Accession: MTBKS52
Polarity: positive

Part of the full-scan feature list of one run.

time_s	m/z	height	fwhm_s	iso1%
244	547.148	5.0e1	3	-
245	727.211	8.6e1	4	35
245	434.018	6.6e1	5	-
245	340.077	4.6e2	4	26
245	730.051	1.4e2	3	-
245	437.992	1.0e2	4	-
246	340.073	4.3e2	4	29
247	450.113	6.3e2	3	23
247	451.109	1.7e2	5	-
247	431.099	6.9e1	3	-
248	448.101	1.1e2	3	-
249	568.159	9.8e1	3	-
249	618.073	7.3e1	3	-
250	565.153	4.1e3	4	35
250	547.151	1.4e2	3	33
250	619.071	5.8e1	4	-
250	588.141	5.1e1	4	-
256	236.181	3.3e2	5	-
257	651.089	6.3e1	3	-
257	1836.414	5.1e1	3	122
257	596.175	4.3e3	3	34
257	433.114	4.6e2	3	23
257	648.082	2.9e2	4	67
257	617.152	2.4e2	3	-
257	1242.252	2.4e2	3	91
257	649.092	2.1e2	5	-
257	1212.324	9.3e1	3	-
257	597.408	9.1e1	3	-
258	599.402	7.0e1	3	-
260	480.225	3.8e2	3	25
263	757.203	3.9e3	3	38
263	565.157	1.9e2	3	38
263	779.186	8.4e1	3	51
263	811.122	5.7e1	2	-
265	787.213	2.5e3	3	43
265	647.161	2.4e2	3	30
265	626.186	4.0e3	3	31
265	678.092	2.4e2	5	-
265	482.242	2.3e2	3	-
265	463.125	2.2e2	3	22
265	679.100	1.8e2	3	29
265	1302.270	1.5e2	3	86
265	1271.336	1.1e2	2	52
265	1249.364	5.3e1	3	-
267	480.225	3.2e2	3	-
269	158.963	1.2e2	163	-
270	801.231	5.3e1	2	-
271	683.151	5.2e2	3	36
271	653.135	8.7e1	3	-
271	596.176	6.4e1	5	24
273	433.113	4.6e2	3	24
276	787.198	5.4e1	4	-
278	347.169	1.3e2	3	-
279	339.072	1.5e2	3	-
279	341.137	6.3e1	4	-
279	503.194	2.9e2	3	34
279	757.201	1.8e2	4	-
279	543.191	7.9e1	3	-
280	757.206	2.2e2	5	-
280	520.193	7.4e1	4	-
280	323.128	6.3e1	3	-
280	358.147	6.0e1	4	32
281	147.045	1.7e2	3	-
283	463.125	6.8e2	3	25
284	449.109	2.1e2	3	28
285	339.075	6.7e1	6	-
286	321.065	8.6e1	3	-
290	147.045	7.5e1	4	-
290	854.135	5.7e1	3	-
291	801.229	5.7e3	3	40
291	823.215	1.2e2	4	-
291	854.145	7.9e1	4	-
291	855.152	7.7e1	3	-
292	741.208	4.0e3	3	37
292	763.189	7.8e1	3	42
292	772.221	3.6e3	4	32
292	493.138	2.6e2	4	25
292	1595.349	5.3e1	3	75
293	793.199	2.0e2	4	-
293	825.140	1.6e2	4	-
293	177.057	5.7e1	5	-
293	826.133	5.5e1	3	71
293	770.212	5.3e1	5	-
295	655.191	2.3e2	3	36
295	347.080	7.5e1	4	-
297	128.952	5.1e1	9	-
298	182.193	6.4e1	5	-
299	671.189	6.2e1	4	-
302	639.195	7.6e2	3	31
302	569.318	5.7e1	2	-
303	609.184	5.7e1	3	-
306	577.158	1.9e2	3	33
306	447.189	6.6e1	2	-
307	625.178	2.3e2	4	29
307	741.209	4.5e2	3	43
310	801.236	8.9e1	4	43
310	771.217	3.6e2	4	46
310	801.221	7.5e1	6	51
316	859.199	2.8e2	3	-
318	493.127	3.5e3	4	37
318	985.265	5.3e2	3	52
318	495.143	3.6e2	3	22
318	588.079	6.8e1	4	37
318	829.185	6.3e1	4	43
318	492.129	1.0e2	3	-
318	1039.182	8.8e1	3	-
318	592.057	6.2e1	2	-
318	1007.253	5.3e1	3	-
320	463.123	2.5e2	3	20
328	659.198	5.0e1	3	-
330	744.211	5.5e1	4	-
331	831.238	1.7e2	3	42
331	493.137	2.3e2	4	27
332	689.212	3.7e2	3	35
336	130.968	6.8e1	130	-
338	659.205	1.1e2	3	-
340	801.226	1.8e2	4	45
343	689.211	3.9e2	4	42
346	331.086	5.2e1	3	27
347	411.039	4.1e2	4	24
348	579.140	6.1e1	5	-
351	353.150	5.0e1	3	-
358	128.953	6.3e1	48	-
363	699.196	6.5e1	3	-
385	130.968	7.9e1	85	-
398	186.958	5.2e1	7	-
405	158.963	1.5e2	325	-
425	331.082	3.9e2	5	20
427	527.157	1.7e2	5	33
428	128.954	5.6e1	6	-
429	515.155	6.3e1	6	-
429	149.134	5.6e1	5	-
430	364.135	1.9e2	5	27
430	266.062	8.3e1	4	-
430	679.445	7.7e1	4	49
430	385.156	6.7e1	6	-
430	351.214	6.7e2	5	25
430	275.199	6.4e2	4	-
430	710.372	4.7e2	4	64
430	293.211	3.8e2	4	-
430	276.206	1.6e2	5	15
430	713.383	1.5e2	5	34
430	383.152	1.1e2	5	24
430	294.219	1.0e2	3	-
430	365.136	5.9e1	5	-
430	307.092	5.9e1	5	-
431	195.140	1.8e2	5	18
438	527.155	1.1e2	5	27
439	186.961	5.2e1	13	-
442	113.965	7.2e1	260	-
445	130.969	6.7e1	39	-
449	128.953	6.0e1	41	-
451	186.959	5.5e1	3	-
456	366.152	8.7e1	5	-
456	717.414	1.1e2	5	-
456	149.135	7.0e1	6	-
456	387.171	6.7e1	5	26
456	683.476	6.3e1	4	39
457	295.229	3.4e2	6	-
457	714.402	3.3e2	4	67
457	195.139	2.0e2	6	-
457	266.063	1.2e2	5	-
457	307.091	1.2e2	6	-
457	385.168	8.7e1	6	-
457	353.232	5.4e2	6	26
457	277.217	2.2e2	5	-
460	130.970	6.1e1	5	-
462	161.134	2.1e2	5	15
462	269.086	8.8e1	7	-
462	279.095	8.3e1	6	-
462	238.069	8.0e1	4	-
462	483.240	6.3e1	3	-
463	179.144	2.3e2	6	-
463	482.236	1.2e2	4	-
463	238.065	9.9e1	4	-
474	130.967	6.9e1	17	-
475	567.323	5.6e1	3	-
475	638.245	5.1e1	3	-
478	549.309	1.6e2	7	37
478	186.960	5.2e1	30	-
479	567.315	8.1e1	4	-
480	130.969	6.3e1	4	-
491	128.953	5.5e1	38	-
495	130.968	6.4e1	40	-
514	186.960	5.4e1	17	-
533	130.968	5.6e1	45	-
537	128.953	5.4e1	12	-
541	186.960	5.2e1	10	-
546	128.951	5.3e1	4	-
547	387.181	3.3e2	9	28
547	409.164	1.6e2	7	-
548	409.161	1.7e2	10	-
548	432.240	1.5e2	11	30
549	418.226	1.1e2	10	29
555	113.966	5.9e1	7	-
566	128.953	5.2e1	50	-
582	113.965	6.2e1	63	-
611	337.239	7.6e1	7	-
618	694.403	9.6e1	13	44
618	353.270	2.4e2	14	-
